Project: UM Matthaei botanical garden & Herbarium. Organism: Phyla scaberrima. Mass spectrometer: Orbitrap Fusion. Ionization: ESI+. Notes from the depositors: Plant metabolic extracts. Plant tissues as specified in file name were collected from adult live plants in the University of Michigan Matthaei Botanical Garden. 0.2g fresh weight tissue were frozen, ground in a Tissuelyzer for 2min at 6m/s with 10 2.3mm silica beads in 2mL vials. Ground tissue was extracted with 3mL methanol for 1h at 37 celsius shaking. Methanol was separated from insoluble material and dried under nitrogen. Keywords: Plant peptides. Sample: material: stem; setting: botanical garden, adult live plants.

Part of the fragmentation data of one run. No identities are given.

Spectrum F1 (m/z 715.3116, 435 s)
281.128  267,
435.191  999,
715.310  242

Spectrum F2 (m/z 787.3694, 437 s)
184.073  609,
185.076  89,
261.102  107,
263.118  107,
287.117  646,
349.154  109,
363.134  90,
381.145  71,
437.206  463,
457.201  999,
507.244  57,
559.232  220,
585.246  141,
787.366  679

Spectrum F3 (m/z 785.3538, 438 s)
74.964  13,
90.928  14,
184.073  185,
185.076  20,
279.113  38,
281.127  86,
325.347  16,
431.160  45,
441.378  16,
449.172  40,
505.232  384,
753.324  52,
785.353  999

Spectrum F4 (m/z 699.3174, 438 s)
281.128  213,
333.122  146,
419.196  999,
699.316  152

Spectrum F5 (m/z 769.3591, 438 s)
144.081  36,
195.004  53,
220.069  28,
249.103  30,
281.127  101,
283.188  33,
289.816  31,
345.161  51,
415.165  27,
440.066  32,
489.237  317,
657.535  27,
737.329  46,
769.356  999

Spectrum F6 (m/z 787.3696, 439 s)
184.073  187,
237.102  215,
249.102  31,
263.117  27,
279.113  35,
281.128  304,
287.118  55,
349.154  144,
437.206  300,
457.202  99,
507.248  100,
559.232  50,
713.293  30,
787.368  999

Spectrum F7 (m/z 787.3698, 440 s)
184.073  999,
185.077  113,
237.102  92,
263.118  63,
279.113  166,
281.129  158,
287.118  114,
349.154  105,
421.173  244,
437.206  897,
457.202  221,
507.251  86,
559.235  116,
787.367  796

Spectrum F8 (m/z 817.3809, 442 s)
239.237  130,
243.211  136,
261.221  600,
313.273  819,
319.144  461,
331.145  138,
335.258  473,
342.157  289,
347.138  893,
373.156  124,
573.489  202,
637.597  197,
715.310  581,
817.378  999

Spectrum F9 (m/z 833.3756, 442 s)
248.131  208,
280.120  60,
289.134  78,
291.113  42,
334.131  45,
335.138  999,
342.157  369,
349.156  47,
363.133  41,
396.166  59,
397.176  61,
437.207  63,
491.217  51,
833.372  668

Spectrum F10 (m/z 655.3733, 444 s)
219.174  267,
248.130  34,
274.109  62,
275.117  24,
333.121  25,
334.130  233,
334.166  19,
335.138  438,
363.135  31,
437.207  30,
466.297  29,
553.304  103,
637.596  37,
655.373  999

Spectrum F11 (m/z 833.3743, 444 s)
83.930  38,
115.139  34,
145.138  36,
158.882  35,
248.130  232,
315.714  34,
335.138  999,
342.156  265,
393.816  38,
437.208  68,
443.790  38,
737.067  44,
819.195  48,
833.374  657

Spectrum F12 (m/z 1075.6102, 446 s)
104.115  21,
135.134  21,
144.081  26,
170.097  35,
171.091  62,
351.169  39,
475.070  22,
747.110  34,
867.548  116,
1029.602  999,
1075.608  131

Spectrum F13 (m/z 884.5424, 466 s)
533.217  159,
534.226  82,
545.217  306,
547.233  180,
548.236  131,
562.254  63,
574.220  35,
605.238  320,
606.245  288,
607.253  181,
608.258  176,
852.521  57,
856.543  33,
884.541  999

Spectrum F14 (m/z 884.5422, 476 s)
517.221  39,
533.217  185,
534.223  73,
545.218  272,
547.233  149,
548.235  84,
562.256  55,
574.221  39,
605.238  331,
606.245  272,
607.252  132,
608.257  96,
852.515  75,
884.542  999

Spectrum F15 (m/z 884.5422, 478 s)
533.218  161,
534.225  82,
545.217  298,
547.233  159,
548.237  104,
562.256  63,
574.221  32,
605.238  330,
606.245  304,
607.253  160,
608.257  132,
852.518  59,
856.542  33,
884.541  999

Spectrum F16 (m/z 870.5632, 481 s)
459.218  27,
460.225  19,
519.239  105,
520.247  65,
531.238  115,
533.256  54,
534.258  21,
548.280  40,
591.259  138,
592.265  287,
593.274  86,
594.276  49,
838.538  31,
870.562  999

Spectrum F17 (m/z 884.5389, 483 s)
474.204  29,
533.216  162,
534.224  76,
545.217  296,
547.232  137,
548.236  93,
562.256  59,
574.222  39,
605.238  331,
606.245  243,
607.252  142,
608.258  128,
852.515  54,
884.542  999

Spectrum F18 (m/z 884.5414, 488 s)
474.202  39,
517.224  36,
533.218  170,
534.224  71,
545.216  348,
547.233  176,
548.235  94,
562.257  62,
605.238  376,
606.244  319,
607.253  150,
608.257  134,
852.515  69,
884.541  999

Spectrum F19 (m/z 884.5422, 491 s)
473.196  30,
533.218  143,
534.224  87,
545.218  300,
547.234  191,
548.235  110,
562.259  53,
574.218  38,
605.238  324,
606.245  280,
607.252  200,
608.257  146,
852.516  54,
884.541  999

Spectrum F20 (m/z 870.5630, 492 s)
459.218  21,
460.224  22,
519.238  74,
520.246  57,
531.238  74,
533.253  61,
534.257  18,
548.275  37,
591.259  114,
592.266  221,
593.275  79,
594.278  40,
838.537  17,
870.561  999

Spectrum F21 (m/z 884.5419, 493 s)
474.204  35,
533.218  155,
534.225  72,
545.217  266,
547.234  185,
548.237  135,
562.255  53,
574.215  34,
605.239  296,
606.245  310,
607.253  205,
608.257  210,
852.517  64,
884.541  999

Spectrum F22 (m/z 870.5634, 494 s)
459.217  24,
492.248  18,
519.239  68,
520.246  58,
531.237  76,
533.255  49,
534.256  19,
548.280  38,
591.259  115,
592.266  233,
593.275  65,
594.280  52,
838.539  18,
870.561  999

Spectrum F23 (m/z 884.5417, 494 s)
517.222  29,
533.218  128,
534.225  85,
545.218  269,
547.232  184,
548.236  102,
562.257  58,
574.221  35,
605.238  297,
606.245  292,
607.254  171,
608.258  167,
852.511  61,
884.542  999

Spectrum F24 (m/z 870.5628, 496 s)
459.217  25,
519.238  80,
520.246  63,
531.239  85,
533.253  59,
534.257  22,
548.278  38,
560.241  17,
591.258  110,
592.265  268,
593.273  87,
594.278  56,
838.536  20,
870.562  999

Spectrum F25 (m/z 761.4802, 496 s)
184.073  999,
185.077  132,
347.219  89,
363.215  29,
403.244  59,
419.241  35,
461.287  66,
572.475  48,
587.355  59,
599.392  22,
645.395  28,
715.476  24,
727.474  907,
743.468  761

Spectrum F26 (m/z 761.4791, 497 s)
86.097  23,
184.073  999,
185.077  140,
347.219  86,
363.213  34,
403.244  49,
419.240  21,
461.284  64,
559.355  30,
572.472  36,
587.353  60,
599.388  24,
727.474  432,
743.469  282

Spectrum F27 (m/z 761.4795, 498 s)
86.097  21,
184.073  999,
185.077  150,
347.218  29,
461.286  27,
572.473  45,
587.355  20,
727.474  210,
743.470  146

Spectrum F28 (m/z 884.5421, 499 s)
533.216  132,
534.225  89,
545.217  268,
547.233  171,
548.235  96,
562.255  56,
574.215  43,
605.239  314,
606.245  276,
607.253  174,
608.257  144,
852.515  59,
856.536  28,
884.541  999

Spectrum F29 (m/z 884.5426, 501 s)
474.205  37,
533.217  173,
534.224  73,
545.217  343,
547.233  203,
548.236  127,
562.257  73,
605.239  344,
606.245  329,
607.253  169,
608.258  190,
852.515  64,
856.557  40,
884.541  999

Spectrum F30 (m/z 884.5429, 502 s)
517.223  31,
533.217  148,
534.225  72,
545.218  299,
547.234  160,
548.235  105,
562.257  67,
574.221  36,
605.239  321,
606.245  285,
607.253  165,
608.257  153,
852.516  70,
884.541  999
